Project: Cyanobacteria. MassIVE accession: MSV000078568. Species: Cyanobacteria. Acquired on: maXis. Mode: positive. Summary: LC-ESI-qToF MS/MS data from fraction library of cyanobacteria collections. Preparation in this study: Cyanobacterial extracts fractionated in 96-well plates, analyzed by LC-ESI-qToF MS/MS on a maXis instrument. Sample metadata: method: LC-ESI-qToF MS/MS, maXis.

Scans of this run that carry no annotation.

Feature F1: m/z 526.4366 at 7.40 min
strong (>30%): 327.2001
medium (5-30%): 133.0799 151.1210 167.0703 169.0183 175.0117 177.1084 185.0657 195.0973 202.0161 215.1775 221.1384 223.0644 226.9486 227.1256 254.0734 273.1479 275.0476 282.1703 291.1540 309.1761 328.2022 329.2050 339.1086 378.8172 398.2079 398.7919 418.9824 463.0193 472.3424 478.2089 497.8004 509.1080 509.4060 510.4113 523.3437

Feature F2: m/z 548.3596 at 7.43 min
strong (>30%): 548.3514
medium (5-30%): 97.9648 149.0945 151.1063 164.0815 200.0995 207.0973 209.1187 221.0772 235.0922 297.1863 300.0479 311.1573 320.1853 323.1360 327.1787 334.1713 338.1709 343.0970 356.1783 366.1755 377.2306 384.1625 420.7483 425.2184 467.1787 476.9562 503.3280 507.1833 533.2435 545.2512 545.3571 545.4138 545.8137 546.3661 546.4379

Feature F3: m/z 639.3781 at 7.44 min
strong (>30%): 288.1834 305.1687 313.2736 351.2558 369.2416 497.3105 546.2787 637.3853
medium (5-30%): 158.0972 188.1544 239.0947 242.1327 271.1532 279.1593 293.2077 318.2350 341.1994 342.2202 343.0786 353.0449 355.1273 357.2359 370.2468 384.1391 385.0564 459.2887 482.7550 499.3515 561.2147 571.3559 597.3107 607.0547 619.3765 622.3919 636.3936 636.5940

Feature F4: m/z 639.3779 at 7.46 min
strong (>30%): 369.2379 639.3716
medium (5-30%): 153.1299 159.9698 166.0456 197.1574 238.1450 243.1282 251.1160 267.1372 273.1598 276.1284 293.2089 294.2042 297.1778 311.2498 313.2773 347.1834 349.1810 350.2721 351.2463 355.1801 356.1696 370.2486 373.2324 400.1131 459.2859 477.2916 491.2510 569.1127 594.1343 595.2622 599.3222 636.9147 637.3912 637.4398

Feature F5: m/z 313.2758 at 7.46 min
strong (>30%): 311.2537
weak (<5%): 110.9766 121.1027 123.1152 133.0968 158.0173 181.1204 217.1237 218.9930 233.1526 235.0895 240.0408 242.1578 254.1880 265.1565 267.0689 275.1965 284.7241 288.7010 291.1614 293.0698 293.2027 294.2192 305.2421 311.2086

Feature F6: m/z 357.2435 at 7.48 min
strong (>30%): 357.2384
medium (5-30%): 235.1012 285.1385 355.1798 355.2238 355.2809
weak (<5%): 98.0930 159.1126 161.0340 163.1449 196.9787 198.0837 199.1412 203.0900 219.1051 224.1154 229.0732 231.0664 244.1381 253.1105 254.1151 262.1897 267.1178 271.1865 275.0481 277.1757 279.1931 280.1950 286.9418 288.1757 303.1502 308.1423 308.2459 332.1991 343.1861 355.3431

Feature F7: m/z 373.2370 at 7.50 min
strong (>30%): 245.1488 286.1871 293.2050
medium (5-30%): 137.0157 139.0502 152.0805 165.0825 177.9892 191.1861 195.7763 203.1493 206.1258 209.1178 219.0989 220.1371 246.1553 253.1860 271.1952 272.1972 273.1801 289.1987 294.2042 295.2851 300.1928 303.1906 304.1920 316.2161 318.1761 327.1964 331.1837 344.2151 345.2254 351.2464 356.2385 365.7416 370.2404

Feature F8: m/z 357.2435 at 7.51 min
strong (>30%): 355.2220 355.2807
medium (5-30%): 93.0709 100.0741 105.0689 123.1128 137.1386 140.0636 149.0168 163.0175 183.1213 183.1752 185.1226 189.1266 193.0848 214.9995 220.9321 222.1405 223.0853 226.0561 235.1003 241.1186 242.1452 253.1036 265.2438 267.1255 271.2123 275.1982 285.1313 299.2211 315.7349 317.1086 325.2125 329.1873 329.9063 338.8815

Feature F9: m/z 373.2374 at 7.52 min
strong (>30%): 245.1483 286.1859 293.2045 327.1914 328.1964
medium (5-30%): 105.0721 137.0298 172.0778 175.0987 190.9661 195.1214 209.1148 218.1322 219.1815 246.1536 248.1411 250.1675 253.1830 271.1949 272.2000 283.1678 289.2078 294.2138 298.1790 305.2455 315.1919 329.1976 331.1820 332.1761 341.1915 355.2195 356.2299 360.1866 371.1727 371.2370 371.2802

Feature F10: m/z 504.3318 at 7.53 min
strong (>30%): 395.2288 501.3359 504.3260
medium (5-30%): 109.0291 171.0038 202.0559 210.1131 212.9965 218.9429 224.1331 271.0683 274.1541 277.1877 284.0662 308.2434 322.1653 327.1999 341.2381 350.1752 353.7749 359.2202 371.2053 393.2077 395.7218 403.1845 415.2592 443.3983 451.6848 459.2942 470.3120 472.2650 486.2911 499.3342 501.8592 502.2802 502.3377

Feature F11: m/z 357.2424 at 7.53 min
strong (>30%): 355.2808
medium (5-30%): 355.2218 357.2373
weak (<5%): 162.0610 245.1407 315.1805

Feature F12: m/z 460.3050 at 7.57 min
strong (>30%): 460.2993
medium (5-30%): 137.0555 149.1312 153.8765 165.0826 177.1131 188.1028 210.1103 223.0558 237.0773 286.2308 291.1445 303.2321 332.2026 339.2703 341.2125 351.1980 352.1969 360.1754 361.3927 369.1872 379.2905 412.2634 419.2387 421.3697 424.0624 432.2332 437.2422 443.3775 444.3336 457.3119 457.7841 458.2765 458.3069 458.4101
weak (<5%): 177.1380

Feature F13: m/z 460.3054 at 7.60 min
strong (>30%): 460.2997
medium (5-30%): 351.1988
weak (<5%): 119.0852 148.0782 161.1376 166.0918 169.0936 210.1132 213.1041 249.1644 261.1401 273.1961 275.0613 278.0037 286.2140 302.2175 307.2171 322.6695 329.1837 351.6947 370.1785 377.2662 417.2238 418.2297 420.7368 421.1656 431.7287 453.0440 456.8053 457.3078 457.8014 458.3260 458.4062

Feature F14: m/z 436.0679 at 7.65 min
strong (>30%): 398.0868 400.0864 434.0638 436.0629
medium (5-30%): 109.1036 170.1138 171.0183 180.9940 305.0610 319.1950 329.1869 336.2521 337.2315 340.1281 380.7373 384.2133 399.0931 401.0911 402.0795
weak (<5%): 118.9482 124.9927 125.0639 210.1143 237.0495 240.1794 245.0715 276.7470 305.1514 329.6843 338.2367 345.1463 355.2180 400.0371 403.0363 433.7859 434.3038

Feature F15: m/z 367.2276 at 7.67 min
strong (>30%): 367.2224
medium (5-30%): 235.1276 342.2019 365.2632
weak (<5%): 113.0555 127.1088 145.1018 168.1732 177.1190 183.0351 195.1390 197.0566 197.1152 203.1111 215.1417 215.1862 229.1307 231.0569 236.1337 245.1868 253.1700 264.1591 264.9843 279.1094 282.0867 297.0558 298.3093 305.2556 307.1633 309.2433 325.2016 325.2805 333.1964 343.2076 350.2721 351.2750

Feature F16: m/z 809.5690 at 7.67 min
strong (>30%): 809.5589
weak (<5%): 150.0706 153.0896 158.9667 159.0797 217.1176 225.1172 227.1315 255.1754 285.1336 301.1418 313.2712 325.2087 331.2849 347.1755 347.2126 385.1866 401.2680 403.6958 421.2424 427.2401 439.1790 446.1472 451.3459 528.8493 615.4348 633.4210 654.9079 670.7158 679.8084 705.3004 712.4332 750.1555 765.3320 779.4596 781.8342

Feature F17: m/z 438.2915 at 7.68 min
strong (>30%): 438.2850
medium (5-30%): 98.9819 131.1026 140.9837 176.0427 186.1557 192.0925 214.1772 217.1557 253.0465 257.2112 276.1909 314.7488 329.1876 329.6711 337.2271 338.2401 356.6704 358.6542 360.2277 365.3456 373.2285 375.6896 389.2232 390.7050 391.2127 395.2123 398.0875 400.0746 403.0442 417.1876 421.3469 422.3543 431.7568 435.2764 436.0672

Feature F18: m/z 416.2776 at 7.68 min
strong (>30%): 123.0377 124.0775 169.1062 219.1282 235.1266 244.9698 266.1033 319.2246 337.2361 388.2068 393.2270 398.3092 414.0802 414.2589
medium (5-30%): 101.0621 145.0961 153.0872 176.1087 197.1348 202.1688 205.1028 221.1156 232.1352 236.1354 245.9819 246.9727 304.2549 307.1747 309.1278 317.1864 322.1578 357.2007 359.2236 366.1945 385.2282 390.6735

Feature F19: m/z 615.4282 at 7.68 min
strong (>30%): 143.0758 159.0897 159.1148 170.9932 184.8870 207.1345 235.1380 252.1671 253.1351 257.0675 265.1917 268.1434 278.2621 283.1273 297.6908 313.2662 314.2793 319.2236 341.1494 343.2186 367.8494 375.1844 391.2009 395.3849 397.3741 404.2918 433.2925 443.7205 475.3665 558.2151 567.2521 577.7721 594.4052 598.4008 613.3809 613.8558

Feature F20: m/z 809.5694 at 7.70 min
strong (>30%): 809.5580
weak (<5%): 147.0168 158.9946 184.0716 201.0839 205.0803 214.1717 241.0596 264.0977 301.1457 313.2691 314.2771 319.1680 323.1942 326.2187 329.7584 337.2058 343.1418 343.2302 346.3606 347.1895 402.1822 403.2806 419.1989 465.2969 476.3529 492.2789 495.5734 597.4089 632.9191 722.2697 764.7331 787.4106 805.5764 805.8760 807.4684

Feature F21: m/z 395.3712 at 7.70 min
strong (>30%): 105.0686 121.1027 131.0872 133.1027 145.1015 147.1140 157.1012 159.1123 161.1319 173.1306 185.1349 199.1243 199.1459 213.1630 227.1804 231.0815 241.1902 245.1560 275.2735 367.7354 380.3016 393.2501 393.3066
medium (5-30%): 107.0820 113.0663 125.1313 139.1466 144.0968 163.0584 165.1645 172.1118 195.1196 252.1896 262.2541 293.8848 331.2215

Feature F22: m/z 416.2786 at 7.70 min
strong (>30%): 416.2737
medium (5-30%): 235.1284 253.1957 307.1724 347.1896 349.2373 397.3060 398.2998 413.7709
weak (<5%): 131.0800 133.0815 139.0714 147.1158 160.1209 166.0866 173.1448 206.9969 233.1222 238.1696 244.9192 249.0858 259.1689 271.1663 280.9784 301.1457 312.2858 315.1519 319.2534 320.2321 324.8827 360.1943 360.2509 379.3293 413.1004 413.2699 414.0840

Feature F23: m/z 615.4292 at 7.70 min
strong (>30%): 319.2191 615.4207
medium (5-30%): 177.1088 187.0669 193.0872 223.0350 301.1380 305.1761 319.1289 469.1862 597.4089 613.3767 613.4274
weak (<5%): 107.0491 239.0428 259.0279 259.2361 260.1760 281.1052 309.1178 313.3525 314.2868 327.2008 329.1081 339.0907 342.2133 359.2204 362.2219 433.9812 473.1779 539.1389 542.0729 546.1446 567.3620 613.2306 613.3271

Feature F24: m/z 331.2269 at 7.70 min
strong (>30%): 331.2222
medium (5-30%): 119.0830 121.1001 127.0866 131.0829 132.0846 135.1144 139.0691 139.1090 148.1145 149.1020 157.0331 157.0999 159.1154 171.1192 185.1445 194.1257 197.1267 199.1383 201.1421 201.1798 211.1444 218.1662 225.2251 237.1754 239.1074 245.1809 263.2058 265.1911 273.1820 288.1061 291.2362 308.2191 329.0540 329.1731 329.2410

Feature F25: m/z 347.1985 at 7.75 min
strong (>30%): 347.1953
medium (5-30%): 109.0977 115.0348 117.0696 118.0731 129.0758 133.0955 134.0986 143.0858 145.1023 157.1035 163.0739 164.1508 185.1127 189.1227 199.0684 219.0494 221.1366 224.2170 233.1453 236.1133 239.1769 258.1513 267.1539 277.2115 281.1893 286.2413 295.1457 299.1956 303.2395 316.6843 329.2495 336.7533 340.7169 345.1795 345.2330

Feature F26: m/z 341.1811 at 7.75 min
strong (>30%): 341.1782
medium (5-30%): 105.0712 107.0472 117.0695 123.1132 125.0954 131.0856 135.1100 145.0975 149.1411 157.1181 167.1119 180.0241 187.0318 188.1522 203.0931 206.0566 221.1873 231.1847 236.1409 241.9229 245.1875 257.1928 261.1211 265.1974 275.1970 277.2115 299.1944 302.2213 303.2291 314.1780 321.2378 332.2032 332.7294 338.2415 339.2379

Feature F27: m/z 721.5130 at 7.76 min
strong (>30%): 721.5052
weak (<5%): 162.0182 239.0985 288.1640 319.2235 343.2241 347.1877 349.2937 361.2316 362.2400 373.2321 377.2549 381.2084 383.1890 383.2630 384.2538 385.2322 393.3032 400.1537 401.2410 409.1581 419.7499 429.2592 437.1306 442.3102 443.6926 488.2384 493.5302 515.1407 537.4035 571.3190 638.3145 704.7371 717.5519 718.1899 719.4365

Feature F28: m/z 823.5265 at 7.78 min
strong (>30%): 821.5002 823.5178
medium (5-30%): 111.0796 131.0461 172.9880 184.0721 193.0986 196.0694 219.0966 223.1157 235.1815 254.1599 257.2472 277.1486 321.1737 341.1727 347.1922 349.1930 373.2298 378.2221 394.9550 446.3211 463.2693 465.3107 471.2675 475.3335 477.2100 480.1101 497.3054 505.4204 542.2548 567.2766 635.3312 687.0381 771.3925 820.6334

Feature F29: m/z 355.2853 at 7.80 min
strong (>30%): 353.2118 355.2810
medium (5-30%): 105.0693 120.0955 133.0957 149.1390 157.1034 170.9966 181.9577 189.0847 209.1427 227.1476 252.9369 253.1427 261.2166 268.2980 279.2325 285.1451 312.1145 313.3061 321.2812 329.8246 331.2938 335.1851 335.2653 337.2544 340.2547 352.2541 353.2949

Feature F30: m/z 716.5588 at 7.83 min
strong (>30%): 148.1196 201.1237 229.0772 267.1539 278.1136 317.1768 319.2200 321.1901 348.2566 355.2220 357.2394 377.1853 379.2563 379.6944 391.3045 401.2655 402.2627 402.9216 403.2373 430.9315 436.8019 445.2704 477.3185 484.6607 489.2681 498.1707 504.3290 556.2952 559.3931 576.7840 585.3481 627.3613 638.4000 653.3604 660.3715 691.2912
